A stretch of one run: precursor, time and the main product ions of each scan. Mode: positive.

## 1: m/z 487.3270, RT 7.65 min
[114.089,239], [116.074,271], [131.088,267]
[138.131,185], [217.032,247], [220.171,204]
[231.119,364], [249.116,208], [251.096,200]
[257.159,208], [258.223,338], [260.237,683]
[264.168,204], [274.219,342], [274.254,369]
[275.192,196], [276.235,223], [281.144,369]
[301.180,181], [309.135,196], [322.276,200]
[323.240,381], [351.090,271], [355.221,357]
[367.189,196], [387.275,200], [408.225,208]
[423.351,577], [424.357,196], [443.235,181]
[445.203,299], [446.260,263], [459.765,200]
[469.220,338], [469.287,216], [487.334,1000]

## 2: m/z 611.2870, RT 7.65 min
[149.094,520], [149.103,355], [177.112,429]
[225.075,353], [227.154,454], [239.178,412]
[249.112,353], [273.192,370], [330.182,336]
[336.288,328], [340.150,336], [340.171,555]
[352.152,336], [356.087,647], [367.167,445]
[392.344,353], [423.191,701], [423.211,719]
[437.201,613], [437.220,535], [437.236,378]
[448.278,1000], [487.204,462], [510.202,344]
[520.351,361], [538.394,319], [549.125,790]
[564.409,328], [571.280,471], [575.844,328]
[582.312,336], [589.311,328], [590.327,437]
[593.293,429], [593.331,672], [593.417,429]

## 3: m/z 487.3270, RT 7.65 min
[91.060,312], [149.093,906], [152.149,335]
[163.110,602], [180.148,312], [205.122,305]
[251.046,602], [261.116,320], [268.181,373]
[273.160,320], [274.221,457], [276.231,409]
[279.183,396], [280.134,312], [281.192,343]
[291.161,533], [297.683,312], [321.143,358]
[323.237,325], [324.234,335], [337.151,498]
[339.149,305], [346.696,556], [361.267,982]
[373.299,358], [383.180,366], [393.219,373]
[423.283,410], [423.294,1000], [423.352,594]
[427.252,480], [435.154,328], [447.247,472]
[451.311,328], [470.289,381], [471.216,328]

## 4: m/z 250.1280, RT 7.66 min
[105.071,39], [163.109,46], [171.122,76]
[205.106,60], [220.112,99], [220.121,38]
[221.119,69], [222.127,261], [234.127,90]
[235.135,1000], [236.139,161]

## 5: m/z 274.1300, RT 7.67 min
[106.089,382], [109.108,292], [114.034,228]
[119.085,265], [122.081,392], [131.087,223]
[135.088,408], [141.068,313], [141.076,419]
[144.104,228], [147.105,244], [148.120,334]
[154.126,366], [162.090,313], [163.082,413]
[168.125,228], [169.072,249], [171.106,302]
[173.140,403], [175.137,514], [177.108,233]
[190.165,260], [191.078,864], [202.067,260]
[204.091,545], [230.099,329], [231.107,488]
[232.113,313], [234.199,239], [257.939,297]
[258.118,250], [258.130,424], [259.136,1000]
[259.148,277], [260.142,433], [260.151,260]

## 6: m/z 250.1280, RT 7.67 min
[159.117,49], [181.091,34], [207.107,38]
[208.112,31], [220.113,66], [221.119,84]
[222.126,262], [223.131,31], [234.126,84]
[234.138,44], [235.137,1000], [236.137,51]
[236.149,55]

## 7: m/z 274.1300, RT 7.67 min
[79.053,257], [84.961,207], [91.052,232]
[120.080,363], [139.016,237], [141.071,479]
[146.105,409], [148.119,414], [149.060,227]
[156.095,353], [157.072,197], [159.121,298]
[160.116,424], [161.094,197], [161.120,555]
[169.113,162], [175.108,167], [175.132,192]
[176.105,343], [178.159,187], [179.088,197]
[187.150,222], [189.090,172], [191.078,1000]
[202.076,350], [204.185,182], [225.171,207]
[228.096,172], [231.067,247], [232.108,283]
[234.183,222], [234.211,167], [241.106,167]
[245.208,235], [256.210,162], [259.135,739]

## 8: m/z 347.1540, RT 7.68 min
[111.089,34], [135.080,34], [145.025,43]
[145.111,49], [147.118,61], [149.091,37]
[171.121,48], [185.094,71], [237.216,37]
[243.130,39], [243.144,45], [251.159,41]
[253.134,41], [287.107,35], [287.127,153]
[288.121,32], [288.133,50], [305.136,1000]
[306.130,110], [306.150,112], [319.192,34]
[329.122,41], [330.174,34]

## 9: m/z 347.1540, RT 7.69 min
[109.100,32], [121.063,86], [131.087,41]
[136.068,39], [152.068,70], [154.078,46]
[155.090,31], [161.140,32], [184.143,31]
[203.087,30], [203.113,30], [205.091,71]
[219.108,39], [240.172,35], [243.131,65]
[262.125,34], [265.178,48], [266.121,30]
[284.202,33], [285.246,52], [287.124,273]
[287.232,66], [288.124,111], [303.207,60]
[305.136,1000], [306.140,177], [306.244,81]
[307.195,31], [331.220,48]

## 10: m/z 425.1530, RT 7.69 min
[119.090,284], [121.103,151], [124.075,126]
[147.128,287], [167.105,137], [178.124,161]
[185.132,126], [227.065,179], [249.234,147]
[261.204,130], [262.051,133], [262.180,154]
[262.231,199], [263.182,172], [272.189,200]
[284.255,137], [288.235,179], [289.763,179]
[301.791,217], [307.159,364], [307.224,186]
[321.182,140], [337.221,245], [337.236,140]
[351.144,1000], [352.147,238], [359.259,154]
[365.161,147], [365.177,189], [381.141,133]
[381.202,284], [385.133,133], [385.196,242]
[393.160,182], [408.186,266], [410.011,165]

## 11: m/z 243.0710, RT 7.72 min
[77.039,236], [91.055,35], [105.034,1000]
[106.037,44], [128.063,48], [129.070,39]
[141.071,51], [143.086,42], [145.065,35]
[154.078,60], [169.101,53], [173.060,117]
[179.086,35]

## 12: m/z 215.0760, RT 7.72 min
[77.035,30], [77.040,140], [79.055,43]
[81.071,123], [91.054,333], [91.061,54]
[105.033,210], [105.042,37], [105.071,54]
[109.068,50], [115.055,207], [117.069,66]
[117.076,71], [127.052,45], [128.063,570]
[129.070,439], [137.064,38], [141.071,918]
[142.077,183], [143.085,188], [145.103,31]
[152.063,75], [153.072,307], [154.078,1000]
[155.084,137], [167.089,81], [169.102,211]
[170.104,40], [170.113,31], [178.079,33]
[179.085,80], [181.069,59], [181.090,30]
[182.069,79]

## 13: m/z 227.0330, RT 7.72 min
[80.047,32], [80.052,34], [92.049,135]
[93.056,39], [109.009,43], [118.054,40]
[124.022,1000], [149.017,184], [194.085,40]

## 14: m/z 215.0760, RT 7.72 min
[77.038,100], [79.056,100], [81.070,71]
[81.075,70], [91.054,227], [91.058,94]
[92.059,40], [105.035,189], [105.043,39]
[105.071,54], [109.067,41], [115.055,151]
[117.071,115], [119.055,36], [127.050,34]
[127.058,43], [128.062,513], [128.069,121]
[129.070,222], [137.063,64], [141.071,1000]
[142.076,236], [143.087,137], [153.071,158]
[154.079,874], [155.082,113], [155.092,40]
[165.078,34], [167.087,39], [169.101,188]
[170.106,42], [171.115,43], [179.086,74]
[181.075,30], [182.074,56]

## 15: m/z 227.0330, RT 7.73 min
[80.053,43], [92.050,170], [93.057,33]
[109.016,39], [124.021,1000], [125.024,38]
[149.016,178], [194.084,81]

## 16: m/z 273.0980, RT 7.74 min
[92.968,393], [105.031,642], [118.081,403]
[143.082,760], [143.090,580], [145.100,454]
[145.108,413], [163.148,635], [170.107,373]
[171.119,444], [174.052,494], [174.126,393]
[175.114,998], [175.145,696], [176.144,433]
[190.071,423], [191.074,348], [191.082,540]
[199.115,563], [204.092,675], [213.115,393]
[214.114,615], [217.066,474], [217.111,740]
[230.092,444], [230.185,413], [231.105,687]
[231.201,1000], [232.118,423], [232.207,363]
[243.106,343], [244.113,413], [245.124,565]
[258.127,457], [258.138,413], [259.138,413]

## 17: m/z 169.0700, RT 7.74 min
[115.055,389], [127.053,58], [128.062,411]
[129.069,97], [130.075,37], [141.072,549]
[152.064,341], [153.071,1000], [154.077,650]
[155.079,76], [155.088,50]

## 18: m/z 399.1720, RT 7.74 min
[113.056,59], [155.075,40], [197.082,90]
[207.065,39], [225.072,44], [236.203,46]
[253.070,43], [267.120,240], [267.133,56]
[271.079,89], [283.118,494], [284.122,47]
[297.131,676], [298.134,74], [327.142,271]
[328.142,56], [343.137,1000], [344.137,85]

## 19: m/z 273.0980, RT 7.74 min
[100.113,304], [115.053,365], [134.104,600]
[137.067,261], [142.073,330], [142.081,478]
[144.089,357], [147.106,322], [159.124,287]
[160.112,931], [162.063,270], [167.105,270]
[169.104,661], [172.087,322], [173.090,339]
[173.127,426], [174.064,548], [175.077,583]
[175.140,971], [176.099,383], [185.138,296]
[187.140,330], [189.156,324], [191.075,626]
[192.091,341], [199.107,565], [199.115,322]
[202.104,426], [202.157,357], [227.140,565]
[231.112,374], [243.201,565], [245.127,602]
[248.719,374], [255.300,287], [258.129,1000]

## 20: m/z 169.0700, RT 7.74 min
[91.056,31], [91.064,30], [115.057,388]
[116.050,34], [127.046,41], [127.056,47]
[128.056,70], [128.064,194], [129.069,121]
[141.071,661], [141.080,184], [142.066,48]
[142.080,98], [152.062,179], [153.071,1000]
[154.078,584], [155.083,66]

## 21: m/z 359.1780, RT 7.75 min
[69.000,31], [91.059,36], [111.009,253]
[129.020,582], [139.003,1000], [157.014,119]
[185.084,50], [342.286,46], [359.175,31]

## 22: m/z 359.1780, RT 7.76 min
[70.032,36], [91.054,36], [97.065,43]
[105.069,74], [111.010,333], [121.104,36]
[123.052,54], [129.017,622], [129.023,350]
[133.022,40], [139.002,1000], [139.012,180]
[149.093,47], [149.106,54], [157.013,419]
[167.993,54], [171.121,41], [175.157,41]
[177.131,41], [183.048,54], [185.084,140]
[195.159,42], [200.123,49], [204.117,45]
[211.056,43], [222.131,43], [229.162,38]
[233.115,50], [255.116,33], [257.159,66]
[258.147,66], [278.049,33], [299.205,45]
[318.137,45], [318.162,55], [319.087,33]

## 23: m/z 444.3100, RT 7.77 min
[109.104,80], [149.021,30], [154.123,58]
[155.106,169], [220.145,36], [262.222,70]
[280.227,1000], [281.231,167], [281.270,43]
[318.241,31], [325.280,35], [397.322,37]

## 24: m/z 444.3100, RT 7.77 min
[109.102,45], [126.130,35], [143.085,30]
[149.109,40], [154.118,37], [154.126,51]
[155.107,103], [155.116,41], [227.194,42]
[229.164,33], [280.154,77], [280.228,1000]
[281.225,57], [281.238,91], [318.247,64]

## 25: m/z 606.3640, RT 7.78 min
[103.046,237], [134.050,214], [175.094,243]
[177.108,237], [181.092,434], [201.989,231]
[205.116,255], [206.098,202], [208.173,226]
[221.162,237], [235.115,376], [289.135,220]
[292.131,208], [328.171,214], [339.128,220]
[347.119,220], [354.198,220], [356.188,208]
[375.254,272], [421.232,301], [426.310,289]
[435.301,220], [442.254,211], [442.274,667]
[442.325,393], [443.309,503], [502.287,249]
[508.350,208], [512.298,249], [526.289,237]
[561.330,283], [566.478,243], [567.045,249]
[579.306,607], [589.321,324], [606.357,1000]

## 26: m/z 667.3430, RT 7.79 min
[99.044,55], [152.116,56], [173.128,99]
[191.062,49], [207.067,74], [215.092,51]
[242.161,62], [248.179,58], [249.190,43]
[261.195,50], [265.108,202], [271.126,51]
[302.124,45], [355.196,50], [370.203,72]
[384.060,43], [387.272,45], [432.225,54]
[436.246,45], [450.219,41], [453.120,152]
[454.130,150], [471.212,55], [497.135,95]
[503.320,55], [504.344,63], [543.201,77]
[554.386,57], [562.736,84], [565.268,55]
[597.290,62], [621.332,62], [651.344,73]
[665.768,45], [667.340,1000]

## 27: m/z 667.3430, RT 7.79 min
[149.027,186], [151.077,116], [157.071,228]
[187.119,107], [207.071,125], [215.094,101]
[221.120,119], [265.102,257], [265.117,194]
[280.163,137], [305.098,158], [359.128,116]
[387.212,101], [401.247,110], [432.246,125]
[448.120,128], [451.736,110], [453.113,1000]
[454.114,171], [461.767,152], [470.378,110]
[473.875,183], [503.307,110], [504.250,125]
[531.688,104], [592.776,137], [593.264,116]
[607.292,116], [627.296,113], [649.454,110]
[651.354,192], [651.394,104], [658.997,125]

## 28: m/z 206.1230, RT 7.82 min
[77.039,77], [77.044,90], [83.060,48]
[93.058,67], [94.065,1000], [95.070,31]
[107.099,40], [124.963,31], [131.092,74]
[148.092,35], [149.024,72], [157.100,37]
[165.061,47], [191.076,122]

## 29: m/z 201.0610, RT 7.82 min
[77.039,66], [77.044,116], [91.054,191]
[91.061,146], [105.032,86], [105.069,47]
[105.079,98], [115.052,304], [115.060,143]
[116.057,148], [117.073,42], [127.054,269]
[128.062,747], [129.067,324], [129.075,515]
[130.066,71], [130.074,73], [131.092,113]
[141.064,94], [141.073,126], [142.076,220]
[142.084,75], [143.092,66], [144.097,49]
[146.097,54], [153.068,1000], [154.077,360]
[155.086,982], [156.091,241], [156.118,54]
[158.110,51], [159.082,101], [159.096,47]
[172.116,146], [173.098,45], [201.060,53]

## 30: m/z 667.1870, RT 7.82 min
[126.069,89], [157.047,83], [177.058,88]
[215.091,446], [256.119,96], [265.110,835]
[278.131,88], [295.230,105], [296.141,113]
[385.254,93], [395.268,74], [396.304,71]
[424.250,93], [453.121,1000], [454.111,148]
[488.390,91], [493.160,106], [543.288,130]
[545.310,132], [607.341,71], [609.157,127]
[609.350,84], [624.265,78], [651.380,115]

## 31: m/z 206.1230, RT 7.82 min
[77.037,130], [83.057,32], [84.961,68]
[94.065,1000], [95.067,86], [97.071,37]
[121.030,73], [148.088,81], [149.023,145]
[159.091,64], [163.102,41], [191.080,88]
[191.094,39], [192.090,36], [204.079,47]

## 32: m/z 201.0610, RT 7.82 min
[55.060,113], [91.053,266], [91.059,116]
[115.051,325], [115.057,218], [117.065,79]
[127.053,256], [127.063,110], [128.059,282]
[128.066,564], [129.063,246], [129.073,497]
[129.080,236], [130.079,120], [131.085,231]
[141.068,105], [142.076,264], [142.081,132]
[143.087,108], [143.097,161], [145.105,108]
[146.099,92], [152.067,169], [153.070,636]
[153.079,466], [153.087,103], [154.067,148]
[154.076,973], [155.047,77], [155.086,1000]
[156.088,185], [169.097,87], [171.086,95]
[172.114,138], [183.082,144], [201.063,203]

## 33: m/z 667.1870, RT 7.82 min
[128.074,119], [145.111,141], [149.022,251]
[155.087,107], [190.154,111], [215.088,170]
[215.100,113], [233.071,91], [247.061,161]
[265.098,247], [265.114,487], [266.107,105]
[269.158,97], [309.129,95], [344.174,264]
[345.181,85], [359.177,125], [383.204,97]
[389.134,151], [394.156,139], [403.095,115]
[435.003,93], [453.106,467], [453.120,1000]
[454.119,255], [475.385,85], [504.347,93]
[542.207,145], [576.865,85], [597.742,88]
[609.152,99], [636.326,93], [638.336,109]
[638.353,113], [649.359,98], [650.466,101]

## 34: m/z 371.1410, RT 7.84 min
[83.089,182], [91.049,110], [106.068,132]
[109.031,121], [138.055,165], [146.126,110]
[149.062,80], [163.081,121], [173.065,77]
[177.096,135], [181.122,72], [191.082,113]
[206.097,119], [210.105,143], [210.144,85]
[213.117,102], [220.133,91], [223.108,80]
[229.094,102], [249.132,91], [250.256,74]
[251.103,93], [263.120,77], [265.179,77]
[266.137,154], [285.146,143], [289.099,141]
[289.118,1000], [290.124,91], [293.168,88]
[298.117,110], [303.062,83], [313.145,94]
[330.141,97], [330.156,189], [331.190,91]

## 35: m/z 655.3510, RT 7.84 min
[119.093,568], [134.964,304], [155.146,280]
[177.099,456], [249.159,1000], [265.114,264]
[265.154,440], [285.185,304], [290.197,256]
[345.178,352], [374.680,248], [383.195,552]
[385.167,232], [397.251,240], [405.159,304]
[405.231,232], [408.308,232], [418.262,240]
[437.240,232], [446.323,264], [450.210,392]
[459.340,264], [472.357,232], [490.273,808]
[492.247,329], [492.296,440], [518.769,448]
[530.237,336], [551.274,584], [573.340,304]
[575.812,256], [576.320,248], [602.372,336]
[615.243,531], [626.836,240], [638.412,312]

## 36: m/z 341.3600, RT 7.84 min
[72.082,136], [324.362,1000], [325.367,170]

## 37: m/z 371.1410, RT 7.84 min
[71.052,120], [93.072,109], [93.075,258]
[105.070,105], [107.085,160], [109.104,149]
[112.039,109], [138.055,149], [138.067,142]
[149.061,116], [151.097,120], [159.115,127]
[173.091,149], [174.094,149], [177.102,214]
[182.084,149], [185.104,138], [195.109,174]
[200.120,116], [205.164,116], [231.133,182]
[233.082,200], [237.127,283], [251.167,178]
[287.191,127], [289.106,537], [289.118,1000]
[297.142,189], [316.186,120], [328.237,123]
[330.141,352], [331.163,182], [331.204,193]
[331.230,134], [354.187,142], [354.256,123]

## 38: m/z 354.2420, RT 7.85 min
[91.056,34], [93.069,56], [121.101,150]
[131.085,190], [149.095,85], [149.103,67]
[190.159,1000], [191.162,64], [191.170,53]

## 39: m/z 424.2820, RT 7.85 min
[57.072,43], [96.083,74], [98.099,39]
[131.089,38], [136.082,44], [141.060,30]
[168.140,155], [193.092,39], [217.131,48]
[221.115,37], [228.140,35], [235.099,31]
[251.150,53], [260.200,1000], [260.227,38]
[261.207,159], [266.146,34], [347.225,33]
[351.142,60], [378.305,56], [406.264,50]
[407.225,49]

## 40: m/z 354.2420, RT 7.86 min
[93.071,73], [121.100,67], [131.086,221]
[131.095,51], [148.112,32], [149.096,138]
[190.160,1000], [191.160,53], [191.171,34]

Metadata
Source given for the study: cover crops
Preparation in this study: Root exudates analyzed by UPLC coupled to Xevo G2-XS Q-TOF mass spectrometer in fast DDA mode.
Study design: Root exudates of about 19 cover crop species were profiled by untapped LC-MS/MS in data-dependent acquisition mode. Each species has about three replicates, alongside pooled QC and blank samples. The design supports comparing exudate profiles between species.
Material: root exudate
Title: CoverCrop RootExudates LCMS/MS DDA
Keywords: cover crops
MassIVE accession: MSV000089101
